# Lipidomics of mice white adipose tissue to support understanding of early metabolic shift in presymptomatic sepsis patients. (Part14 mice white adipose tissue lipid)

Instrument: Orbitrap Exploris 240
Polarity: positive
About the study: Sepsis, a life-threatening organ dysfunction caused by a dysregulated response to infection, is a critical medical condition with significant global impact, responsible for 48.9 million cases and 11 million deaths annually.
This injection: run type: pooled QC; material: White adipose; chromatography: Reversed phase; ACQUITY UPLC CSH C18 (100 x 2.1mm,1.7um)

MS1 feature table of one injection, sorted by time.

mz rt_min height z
1143.183 14.17 1.5e6 1
638.656 14.17 8.4e5 -
660.590 14.17 7.7e5 -
1422.271 14.17 6.7e5 -
1019.349 14.17 6.2e5 -
680.583 14.18 7.4e6 1
888.303 14.18 4.1e6 1
1326.321 14.18 3.9e6 -
738.547 14.18 2.8e6 -
770.258 14.18 2.7e6 -
638.608 14.18 1.7e6 -
685.538 14.18 1.6e6 -
1311.298 14.18 1.5e6 -
1252.334 14.18 1.2e6 -
758.629 14.18 9.2e5 -
803.698 14.18 7.7e5 -
798.682 14.18 7.1e5 -
1280.365 14.19 6.2e6 1
1445.379 14.19 2.4e6 1
1192.251 14.19 1.4e6 1
1444.376 14.20 1.4e6 -
203.086 14.21 6.1e6 -
359.028 14.21 5.9e6 1
1335.393 14.21 3.7e6 -
758.258 14.21 2.4e6 -
429.089 14.21 2.2e6 -
1320.381 14.21 2.0e6 -
926.268 14.21 1.7e6 -
389.398 14.21 1.2e6 -
1296.103 14.22 5.2e6 -
299.062 14.22 5.0e6 -
1296.623 14.22 4.7e6 1
1259.330 14.22 4.6e6 -
355.070 14.22 4.3e6 1
706.598 14.22 3.5e6 1
268.978 14.22 3.2e6 -
1294.623 14.22 3.0e6 -
285.010 14.22 2.9e6 -
1279.341 14.22 2.7e6 -
324.097 14.22 2.6e6 2
323.848 14.22 2.6e6 -
324.085 14.22 2.0e6 -
323.597 14.22 2.0e6 -
759.259 14.22 2.0e6 -
324.346 14.22 1.8e6 -
324.335 14.22 1.7e6 -
227.452 14.22 1.4e6 -
223.064 14.22 1.2e6 -
1260.324 14.24 6.0e6 1
1321.380 14.24 4.7e6 -
818.662 14.24 2.6e6 1
225.043 14.24 1.7e6 -
1364.445 14.24 1.2e6 -
1309.381 14.25 1.5e6 -
1000.289 14.25 1.4e6 -
1356.323 14.26 3.2e6 -
837.682 14.26 2.9e6 -
1285.364 14.26 1.9e6 -
638.572 14.27 2.5e6 -
1412.383 14.27 1.7e6 1
1151.309 14.27 1.5e6 -
1191.262 14.27 1.5e6 -
694.599 14.28 7.4e6 1
1162.343 14.28 5.8e6 1
1160.344 14.28 4.6e6 1
844.679 14.28 4.2e6 1
699.553 14.28 3.3e6 -
750.661 14.28 2.1e6 -
983.258 14.28 1.1e6 1
982.258 14.28 9.4e5 -
1276.411 14.28 9.4e5 -
681.494 14.28 6.9e5 -
1216.065 14.29 8.3e6 1
579.535 14.29 7.9e6 1
635.501 14.29 4.9e6 1
1308.300 14.29 2.0e6 1
1445.382 14.29 1.8e6 1
998.292 14.29 1.7e6 -
758.629 14.29 1.6e6 -
828.693 14.29 1.5e6 -
1252.330 14.29 9.6e5 -
1176.306 14.30 3.1e6 -
1085.308 14.30 1.6e6 1
1284.278 14.30 1.5e6 -
1084.304 14.30 1.3e6 -
1401.245 14.30 1.0e6 -
1112.341 14.31 4.4e6 1
746.629 14.31 2.6e6 1
778.589 14.31 2.3e6 -
894.695 14.31 2.0e6 1
1234.383 14.31 1.3e6 -
1341.334 14.31 1.3e6 1
1334.217 14.31 8.4e5 -
281.051 14.31 8.4e5 -
548.503 14.31 8.0e5 -
1115.483 14.32 6.6e6 1
1115.194 14.32 5.3e6 3
299.062 14.32 4.5e6 -
1155.381 14.32 4.4e6 -
359.029 14.32 4.4e6 -
355.070 14.32 4.3e6 -
1037.269 14.32 3.7e6 -
1117.514 14.32 3.4e6 -
1101.329 14.32 3.2e6 1
1116.191 14.32 2.9e6 3
1115.561 14.32 2.5e6 1
268.978 14.32 2.3e6 -
1141.367 14.32 2.2e6 -
429.089 14.32 1.9e6 -
285.010 14.32 1.7e6 -
415.037 14.32 1.6e6 -
1098.321 14.32 1.2e6 -
278.843 14.32 1.2e6 2
279.093 14.32 1.2e6 -
1269.345 14.32 1.1e6 -
227.449 14.32 1.1e6 -
1354.336 14.32 1.0e6 1
1099.215 14.32 9.4e5 -
300.061 14.32 9.4e5 -
1162.274 14.32 8.9e5 -
768.630 14.32 7.9e5 -
1042.264 14.32 6.6e5 -
1038.270 14.33 4.5e6 1
640.588 14.33 3.5e6 1
779.593 14.33 2.1e6 -
1099.327 14.33 2.0e6 1
1447.257 14.33 1.9e6 1
703.214 14.33 1.2e6 -
278.593 14.33 1.1e6 -
1178.301 14.33 1.0e6 -
308.025 14.33 7.3e5 -
716.640 14.33 7.3e5 -
894.297 14.33 6.3e5 -
1186.358 14.34 6.3e6 -
666.603 14.34 3.7e6 1
645.543 14.34 2.7e6 1
722.527 14.34 1.2e6 -
721.594 14.34 9.8e5 -
1010.322 14.35 3.4e6 1
950.285 14.35 3.3e6 1
1338.381 14.35 1.9e6 1
671.558 14.35 1.6e6 -
942.349 14.35 9.2e5 -
1392.181 14.35 7.3e5 -
1280.303 14.36 4.5e6 1
1145.274 14.36 1.8e6 1
835.239 14.36 1.2e6 1
1158.291 14.36 1.0e6 1
981.334 14.36 6.5e5 1
666.640 14.38 3.0e6 1
1355.361 14.38 2.3e6 -
688.621 14.38 1.6e6 1
1100.305 14.39 1.2e6 1
1374.365 14.39 9.5e5 -
1476.242 14.40 3.2e6 1
772.274 14.40 3.1e6 1
1448.378 14.40 7.9e5 1
648.629 14.41 8.5e6 1
670.611 14.41 4.9e6 1
630.619 14.41 2.3e6 1
721.719 14.41 2.0e6 1
870.695 14.41 2.0e6 1
686.585 14.41 7.4e5 -
1376.321 14.41 7.3e5 -
892.244 14.42 7.7e6 -
893.245 14.42 7.1e6 -
894.243 14.42 6.7e6 1
678.640 14.42 3.0e6 1
1177.211 14.42 2.2e6 1
1176.211 14.42 1.9e6 -
1232.275 14.42 1.8e6 1
700.622 14.42 1.8e6 1
1144.271 14.42 1.5e6 -
1306.401 14.42 1.5e6 -
1354.252 14.42 1.4e6 -
966.317 14.42 1.4e6 1
660.629 14.42 1.4e6 1
1294.288 14.42 1.1e6 -
834.679 14.42 1.1e6 -
1281.372 14.42 9.4e5 1
949.308 14.42 7.6e5 -
948.306 14.42 6.6e5 -
1386.288 14.43 7.0e6 -
1419.276 14.43 6.4e6 -
622.614 14.43 3.0e6 1
1307.400 14.43 2.1e6 1
812.698 14.43 2.0e6 1
644.596 14.43 1.7e6 -
1422.273 14.43 1.5e6 -
1192.260 14.43 1.3e6 -
990.407 14.43 1.3e6 1
628.195 14.43 1.1e6 -
720.614 14.43 1.1e6 -
604.603 14.43 1.0e6 -
692.620 14.43 9.4e5 -
1249.333 14.43 9.1e5 -
962.376 14.43 8.7e5 -
1252.326 14.43 6.7e5 -
906.259 14.44 5.7e6 -
907.260 14.44 5.3e6 1
1388.289 14.44 2.7e6 -
1257.436 14.44 2.0e6 1
1256.437 14.44 1.5e6 -
695.704 14.44 8.8e5 -
1284.276 14.44 7.6e5 -
1262.355 14.45 5.8e6 1
817.716 14.45 1.2e6 1
225.043 14.45 1.2e6 -
1280.374 14.45 1.1e6 -
652.623 14.45 1.0e6 -
1389.309 14.46 8.5e6 1
355.070 14.46 3.6e6 1
299.062 14.46 3.0e6 1
1409.408 14.46 2.6e6 -
1395.398 14.46 2.3e6 -
850.251 14.46 1.3e6 -
342.470 14.46 1.2e6 -
445.120 14.46 1.2e6 1
1422.390 14.46 8.7e5 -
415.037 14.46 7.9e5 -
308.026 14.46 7.2e5 -
482.405 14.46 7.2e5 -
1368.165 14.47 6.7e6 -
1369.559 14.47 5.8e6 -
1335.343 14.47 5.5e6 1
1372.601 14.47 4.4e6 1
359.029 14.47 3.9e6 1
1369.102 14.47 3.4e6 2
1354.356 14.47 3.1e6 1
1369.666 14.47 3.0e6 -
1333.344 14.47 2.9e6 1
268.978 14.47 2.4e6 -
1353.356 14.47 2.1e6 -
1369.727 14.47 2.0e6 -
285.010 14.47 1.9e6 -
1128.389 14.47 1.6e6 1
342.103 14.47 1.3e6 -
342.353 14.47 1.3e6 -
1112.342 14.47 1.2e6 1
342.720 14.47 1.2e6 -
429.089 14.47 1.2e6 -
342.603 14.47 1.2e6 2
1438.459 14.47 1.0e6 1
342.852 14.47 9.6e5 -
342.089 14.47 9.2e5 -
227.450 14.47 8.4e5 -
342.339 14.47 8.3e5 -
1419.381 14.47 8.3e5 1
342.589 14.47 8.1e5 -
554.176 14.47 6.6e5 -
297.082 14.47 6.4e5 -
227.022 14.47 6.1e5 -
1368.604 14.48 5.6e6 1
1371.556 14.48 4.4e6 -
203.086 14.48 2.6e6 -
1127.390 14.48 1.3e6 -
1384.391 14.48 1.3e6 -
1394.402 14.48 1.1e6 -
1126.390 14.48 9.3e5 -
1383.393 14.48 9.2e5 -
950.286 14.49 1.5e6 -
952.285 14.49 1.0e6 -
1100.213 14.51 1.9e6 1
1473.340 14.52 3.1e6 1
1193.258 14.52 1.1e6 -
670.610 14.52 9.7e5 -
704.213 14.52 7.8e5 -
1444.386 14.52 7.2e5 -
1459.316 14.52 6.6e5 -
1472.339 14.53 2.1e6 -
1432.344 14.53 9.6e5 -
648.606 14.53 9.1e5 1
829.715 14.53 7.5e5 -
1298.366 14.54 6.1e6 -
1040.245 14.54 4.8e6 1
1429.350 14.54 9.1e5 -
966.225 14.54 8.2e5 1
1350.430 14.54 7.6e5 1
1289.188 14.54 7.0e5 -
1234.362 14.55 3.2e6 1
1074.308 14.55 2.0e6 -
1312.301 14.55 9.3e5 -
1301.364 14.55 6.9e5 -
1342.273 14.55 6.8e5 -
548.504 14.55 6.6e5 -
1101.306 14.55 6.5e5 1
1274.245 14.55 6.3e5 -
1263.393 14.57 3.0e6 -
656.582 14.57 7.2e5 -
592.675 14.58 4.8e6 1
962.322 14.58 2.7e6 -
963.322 14.58 2.7e6 1
1430.347 14.58 1.5e6 -
1295.288 14.58 1.3e6 1
844.275 14.59 1.6e6 1
1251.230 14.59 1.2e6 -
1274.261 14.59 7.3e5 -
1358.313 14.60 6.8e6 1
1211.295 14.60 5.7e6 1
203.086 14.60 2.8e6 -
299.062 14.60 2.2e6 -
268.978 14.60 1.5e6 -
1417.375 14.60 9.6e5 1
1423.272 14.60 9.5e5 -
852.250 14.60 8.5e5 -
1230.412 14.61 8.1e6 1
1216.402 14.61 7.6e6 1
1229.400 14.61 3.7e6 -
1111.292 14.61 2.7e6 1
355.070 14.61 2.3e6 -
359.028 14.61 2.3e6 -
1215.385 14.61 2.1e6 -
1175.348 14.61 1.6e6 1
285.010 14.61 1.5e6 -
683.602 14.61 1.3e6 -
227.451 14.61 1.3e6 -
1249.342 14.61 1.2e6 -
1173.350 14.61 1.1e6 1
297.098 14.61 1.1e6 -
297.598 14.61 1.0e6 -
1432.366 14.61 9.8e5 -
297.348 14.61 9.8e5 -
1246.341 14.61 9.3e5 1
225.043 14.61 8.9e5 -
297.848 14.61 7.4e5 -
297.339 14.61 7.3e5 -
1356.320 14.62 5.3e6 -
1355.333 14.62 3.9e6 -
1354.333 14.62 2.5e6 -
1131.331 14.62 2.1e6 1
682.598 14.62 1.6e6 -
429.089 14.62 1.1e6 -
1251.336 14.62 1.0e6 1
1267.358 14.63 1.8e6 1
1130.331 14.63 1.8e6 -
833.278 14.63 1.5e6 1
708.614 14.63 1.3e6 -
986.757 14.63 8.6e5 -
1260.376 14.65 3.6e6 1
760.645 14.65 2.0e6 1
832.278 14.65 1.7e6 -
1041.245 14.65 1.6e6 -
1235.326 14.65 7.6e5 1
781.577 14.65 6.4e5 -
1380.422 14.66 1.0e6 1
1117.352 14.66 6.3e5 -
791.618 14.66 6.2e5 -
1085.344 14.67 1.8e6 1
1084.343 14.67 1.7e6 -
786.662 14.67 1.1e6 1
288.922 14.68 6.9e5 -
1470.430 14.69 6.6e6 1
1443.219 14.69 4.6e6 1
1442.168 14.69 4.0e6 1
1429.362 14.69 2.2e6 1
1444.707 14.69 1.4e6 -
1483.423 14.69 1.3e6 -
1330.457 14.69 9.0e5 -
361.224 14.69 8.3e5 -
360.975 14.69 7.8e5 -
361.108 14.69 6.4e5 2
1484.441 14.70 4.8e6 1
1463.327 14.70 3.9e6 1
1443.641 14.70 3.5e6 1
1446.638 14.70 2.8e6 -
1443.098 14.70 2.3e6 1
1428.375 14.70 2.3e6 1
1407.364 14.70 1.7e6 1
1427.379 14.70 1.6e6 -
636.629 14.70 1.5e6 1
1331.456 14.70 1.2e6 1
1469.425 14.70 1.1e6 -
778.231 14.70 8.9e5 1
666.640 14.70 8.1e5 -
360.859 14.70 7.5e5 -
360.029 14.70 7.3e5 -
360.608 14.70 7.2e5 -
688.622 14.71 6.5e5 -
846.695 14.72 1.4e6 1
1418.277 14.73 8.1e6 -
1412.373 14.73 1.9e6 -
1476.341 14.73 1.8e6 -
1220.343 14.73 1.4e6 -
1250.337 14.73 1.1e6 1
1478.342 14.73 6.3e5 -
879.746 14.74 6.2e5 2
872.711 14.75 3.4e6 1
1172.374 14.75 8.2e5 1
1357.315 14.77 5.7e6 -
966.263 14.77 5.0e6 1
996.310 14.77 2.3e6 1
1413.374 14.77 2.3e6 1
1200.410 14.77 1.6e6 1
1362.309 14.77 1.1e6 -
1187.390 14.77 8.3e5 -
1416.277 14.78 5.2e6 1
1420.275 14.78 4.8e6 1
1475.339 14.78 2.7e6 -
1064.427 14.78 2.3e6 1
1477.343 14.78 1.1e6 -
